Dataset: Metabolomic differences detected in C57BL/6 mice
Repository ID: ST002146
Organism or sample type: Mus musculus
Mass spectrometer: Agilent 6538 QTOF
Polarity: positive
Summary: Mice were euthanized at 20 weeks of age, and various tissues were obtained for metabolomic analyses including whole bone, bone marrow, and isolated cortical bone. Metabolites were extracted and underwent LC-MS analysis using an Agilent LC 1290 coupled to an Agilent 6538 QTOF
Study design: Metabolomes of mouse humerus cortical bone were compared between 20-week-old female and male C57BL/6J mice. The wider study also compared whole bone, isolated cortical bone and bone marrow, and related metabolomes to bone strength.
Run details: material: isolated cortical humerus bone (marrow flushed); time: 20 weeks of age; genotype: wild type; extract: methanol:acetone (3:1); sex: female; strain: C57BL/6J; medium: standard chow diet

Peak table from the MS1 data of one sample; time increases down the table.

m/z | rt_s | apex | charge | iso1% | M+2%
740.754 | 1365 | 1.2e3 | - | - | -
1175.697 | 1365 | 1.2e3 | - | - | -
301.134 | 1365 | 1.2e3 | - | - | -
810.739 | 1365 | 1.1e3 | - | - | -
556.856 | 1367 | 6.5e3 | - | - | -
666.831 | 1367 | 3.2e3 | - | - | -
106.955 | 1367 | 2.5e3 | - | - | -
228.949 | 1367 | 1.2e3 | - | - | -
242.277 | 1367 | 1.1e3 | - | - | -
1040.720 | 1367 | 1.1e3 | - | - | -
342.862 | 1368 | 2.5e3 | - | - | -
693.843 | 1368 | 2.4e3 | - | - | -
480.834 | 1368 | 2.1e3 | - | - | -
213.139 | 1368 | 1.7e3 | - | - | -
1184.721 | 1368 | 1.5e3 | - | - | -
310.303 | 1368 | 1.4e3 | - | - | -
930.775 | 1368 | 1.3e3 | - | - | -
778.808 | 1368 | 1.2e3 | - | - | -
242.933 | 1368 | 1.2e3 | - | - | -
229.138 | 1368 | 1.1e3 | - | - | -
233.072 | 1368 | 1.1e3 | - | - | -
447.901 | 1369 | 3.2e3 | - | - | -
752.776 | 1369 | 2.3e3 | - | - | -
872.809 | 1369 | 1.8e3 | - | - | -
829.804 | 1369 | 1.6e3 | - | - | -
871.802 | 1369 | 1.5e3 | - | - | -
1210.703 | 1369 | 1.4e3 | - | - | -
507.316 | 1369 | 1.4e3 | - | - | -
104.104 | 1371 | 4.8e3 | - | - | -
289.155 | 1371 | 4.4e3 | - | - | -
215.119 | 1371 | 3.9e3 | - | - | -
860.748 | 1371 | 1.8e3 | - | - | -
996.728 | 1371 | 1.6e3 | - | - | -
610.902 | 1371 | 1.6e3 | - | - | -
971.733 | 1371 | 1.4e3 | - | - | -
532.885 | 1371 | 1.4e3 | - | - | -
353.263 | 1371 | 1.4e3 | - | - | -
260.942 | 1371 | 1.2e3 | - | - | -
1242.677 | 1371 | 1.2e3 | - | - | -
369.258 | 1372 | 2.0e3 | - | - | -
161.013 | 1372 | 1.8e3 | - | - | -
609.871 | 1372 | 1.8e3 | - | - | -
819.776 | 1372 | 1.7e3 | - | - | -
955.756 | 1372 | 1.6e3 | - | - | -
121.964 | 1372 | 1.4e3 | - | - | -
862.791 | 1372 | 1.4e3 | - | - | -
1158.712 | 1372 | 1.4e3 | - | - | -
946.713 | 1372 | 1.3e3 | - | - | -
204.058 | 1372 | 1.1e3 | - | - | -
332.325 | 1373 | 2.2e3 | - | - | -
724.768 | 1373 | 1.6e3 | - | - | -
282.271 | 1373 | 1.6e3 | - | - | -
1091.726 | 1373 | 1.2e3 | - | - | -
191.024 | 1373 | 1.2e3 | - | - | -
229.133 | 1373 | 1.2e3 | - | - | -
944.718 | 1373 | 1.2e3 | - | - | -
736.849 | 1373 | 1.1e3 | - | - | -
750.783 | 1375 | 4.0e3 | - | - | -
546.823 | 1375 | 3.3e3 | - | - | -
786.826 | 1375 | 2.5e3 | - | - | -
672.771 | 1375 | 1.3e3 | - | - | -
1039.728 | 1375 | 1.3e3 | - | - | -
878.729 | 1375 | 1.1e3 | - | - | -
666.822 | 1376 | 3.6e3 | - | - | -
116.102 | 1376 | 3.2e3 | - | - | -
829.814 | 1376 | 2.0e3 | - | - | -
548.826 | 1376 | 1.8e3 | - | - | -
1116.729 | 1376 | 1.7e3 | - | - | -
291.116 | 1376 | 1.3e3 | - | - | -
311.002 | 1376 | 1.2e3 | - | - | -
1033.775 | 1376 | 1.2e3 | - | - | -
598.842 | 1378 | 5.2e3 | - | - | -
530.855 | 1378 | 3.4e3 | - | - | -
447.894 | 1378 | 3.3e3 | - | - | -
133.956 | 1378 | 2.3e3 | - | - | -
1048.744 | 1378 | 2.0e3 | - | - | -
1200.688 | 1378 | 1.4e3 | - | - | -
590.809 | 1378 | 1.3e3 | - | - | -
399.305 | 1378 | 1.2e3 | - | - | -
674.766 | 1378 | 1.1e3 | - | - | -
913.774 | 1379 | 2.1e3 | - | - | -
1160.704 | 1379 | 1.7e3 | - | - | -
188.026 | 1379 | 1.6e3 | - | - | -
522.586 | 1379 | 1.6e3 | - | - | -
1132.698 | 1379 | 1.4e3 | - | - | -
818.770 | 1380 | 3.4e3 | - | - | -
752.785 | 1380 | 2.2e3 | - | - | -
412.844 | 1380 | 2.2e3 | - | - | -
149.110 | 1380 | 2.0e3 | - | - | -
887.770 | 1380 | 1.4e3 | - | - | -
677.859 | 1380 | 1.3e3 | - | - | -
1080.689 | 1380 | 1.3e3 | - | - | -
385.287 | 1380 | 1.2e3 | - | - | -
938.770 | 1382 | 3.5e3 | - | - | -
394.876 | 1382 | 3.0e3 | - | - | -
616.804 | 1382 | 2.1e3 | - | - | -
996.721 | 1382 | 1.9e3 | - | - | -
1278.698 | 1382 | 1.6e3 | - | - | -
1252.700 | 1382 | 1.5e3 | - | - | -
1101.764 | 1382 | 1.4e3 | - | - | -
1014.698 | 1382 | 1.2e3 | - | - | -
1118.739 | 1382 | 1.1e3 | 1 | 82 | -
1075.764 | 1382 | 1.1e3 | - | - | -
682.794 | 1383 | 3.5e3 | - | - | -
354.892 | 1383 | 3.0e3 | - | - | -
282.277 | 1383 | 2.6e3 | - | - | -
557.866 | 1383 | 2.0e3 | - | - | -
106.952 | 1383 | 2.0e3 | - | - | -
610.910 | 1383 | 1.4e3 | - | - | -
844.781 | 1384 | 2.3e3 | - | - | -
368.423 | 1384 | 1.9e3 | - | - | -
355.279 | 1384 | 1.8e3 | - | - | -
252.965 | 1384 | 1.5e3 | - | - | -
1185.722 | 1384 | 1.4e3 | - | - | -
664.874 | 1384 | 1.1e3 | - | - | -
982.782 | 1384 | 1.1e3 | - | - | -
954.744 | 1386 | 2.8e3 | - | - | -
298.022 | 1386 | 2.6e3 | - | - | -
752.776 | 1386 | 2.4e3 | - | - | -
109.081 | 1386 | 2.2e3 | - | - | -
888.756 | 1386 | 2.1e3 | - | - | -
912.772 | 1386 | 1.9e3 | - | - | -
709.810 | 1386 | 1.8e3 | - | - | -
600.835 | 1386 | 1.8e3 | - | - | -
1092.737 | 1386 | 1.7e3 | - | - | -
1294.682 | 1386 | 1.5e3 | - | - | -
447.290 | 1386 | 1.4e3 | - | - | -
349.176 | 1387 | 3.1e3 | - | - | -
1142.731 | 1387 | 2.6e3 | - | - | -
684.795 | 1387 | 2.4e3 | - | - | -
116.106 | 1387 | 2.1e3 | - | - | -
897.798 | 1387 | 2.0e3 | - | - | -
1092.716 | 1387 | 1.8e3 | - | - | -
1116.741 | 1387 | 1.7e3 | - | - | -
1064.708 | 1387 | 1.7e3 | - | - | -
499.894 | 1387 | 1.6e3 | - | - | -
939.784 | 1387 | 1.4e3 | - | - | -
1253.711 | 1387 | 1.3e3 | - | - | -
158.092 | 1387 | 1.3e3 | - | - | -
286.900 | 1387 | 1.2e3 | - | - | -
1228.684 | 1387 | 1.2e3 | - | - | -
786.826 | 1388 | 3.0e3 | - | - | -
734.812 | 1388 | 2.8e3 | - | - | -
980.757 | 1388 | 1.9e3 | - | - | -
804.829 | 1388 | 1.8e3 | - | - | -
1066.742 | 1388 | 1.4e3 | - | - | -
1362.660 | 1388 | 1.3e3 | - | - | -
1039.724 | 1388 | 1.2e3 | - | - | -
354.886 | 1390 | 2.8e3 | - | - | -
291.110 | 1390 | 1.9e3 | - | - | -
1228.698 | 1390 | 1.5e3 | - | - | -
650.852 | 1390 | 1.5e3 | - | - | -
596.894 | 1390 | 1.5e3 | - | - | -
1023.748 | 1390 | 1.3e3 | - | - | -
1134.739 | 1390 | 1.3e3 | - | - | -
949.801 | 1390 | 1.2e3 | - | - | -
1268.675 | 1390 | 1.2e3 | - | - | -
870.784 | 1391 | 3.6e3 | - | - | -
1158.705 | 1391 | 3.0e3 | - | - | -
718.845 | 1391 | 2.3e3 | - | - | -
776.790 | 1391 | 2.0e3 | - | - | -
1278.706 | 1391 | 1.7e3 | - | - | -
708.800 | 1391 | 1.7e3 | - | - | -
1212.722 | 1391 | 1.4e3 | - | - | -
972.765 | 1391 | 1.2e3 | - | - | -
242.277 | 1391 | 1.2e3 | - | - | -
296.990 | 1391 | 1.1e3 | - | - | -
389.243 | 1393 | 2.4e3 | - | - | -
956.742 | 1393 | 2.1e3 | - | - | -
928.739 | 1393 | 1.9e3 | - | - | -
776.800 | 1393 | 1.6e3 | - | - | -
1144.752 | 1393 | 1.3e3 | - | - | -
558.852 | 1394 | 3.7e3 | - | - | -
614.810 | 1394 | 3.0e3 | - | - | -
462.870 | 1394 | 2.3e3 | - | - | -
231.058 | 1394 | 1.7e3 | - | - | -
204.058 | 1394 | 1.6e3 | - | - | -
800.857 | 1394 | 1.5e3 | - | - | -
1254.709 | 1394 | 1.3e3 | - | - | -
490.861 | 1395 | 3.4e3 | - | - | -
802.797 | 1395 | 3.0e3 | - | - | -
228.949 | 1395 | 1.9e3 | - | - | -
761.829 | 1395 | 1.9e3 | - | - | -
582.865 | 1395 | 1.4e3 | - | - | -
664.883 | 1395 | 1.2e3 | - | - | -
1364.662 | 1395 | 1.2e3 | - | - | -
1075.749 | 1395 | 1.1e3 | - | - | -
213.144 | 1397 | 2.8e3 | - | - | -
273.160 | 1397 | 2.5e3 | - | - | -
365.133 | 1397 | 1.2e3 | - | - | -
106.955 | 1398 | 3.0e3 | - | - | -
1226.691 | 1398 | 1.9e3 | - | - | -
1263.734 | 1398 | 1.4e3 | - | - | -
856.814 | 1398 | 1.4e3 | - | - | -
133.956 | 1399 | 2.5e3 | - | - | -
213.139 | 1399 | 2.4e3 | - | - | -
282.271 | 1399 | 1.6e3 | - | - | -
310.303 | 1399 | 1.5e3 | - | - | -
369.252 | 1399 | 1.5e3 | - | - | -
886.758 | 1401 | 2.9e3 | - | - | -
